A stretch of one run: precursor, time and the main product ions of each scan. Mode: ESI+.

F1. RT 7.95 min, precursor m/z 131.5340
86.0966 <100>;
88.0044 <96>;
97.0098 <50>;
115.9644 <15>;
116.9720 <6>

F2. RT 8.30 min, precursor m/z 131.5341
86.0966 <100>;
88.0044 <76>;
97.0098 <40>;
115.9644 <11>;
89.1157 <4>

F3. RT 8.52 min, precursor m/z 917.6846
470.3367 <100>;
321.2766 <27>;
917.6829 <21>;
558.2016 <6>;
749.7006 <5>;
477.1587 <5>;
244.0345 <5>;
153.1449 <5>;
438.2714 <4>;
95.0068 <4>

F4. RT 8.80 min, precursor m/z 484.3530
484.3508 <100>;
321.2768 <18>;
95.0855 <10>;
299.2588 <10>;
109.0091 <8>;
399.3687 <7>;
81.0699 <6>;
131.1576 <6>;
80.0685 <6>;
71.0418 <5>;
57.0702 <5>;
56.0620 <5>

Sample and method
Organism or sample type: Mus musculus
Mass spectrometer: Q Exactive
Study: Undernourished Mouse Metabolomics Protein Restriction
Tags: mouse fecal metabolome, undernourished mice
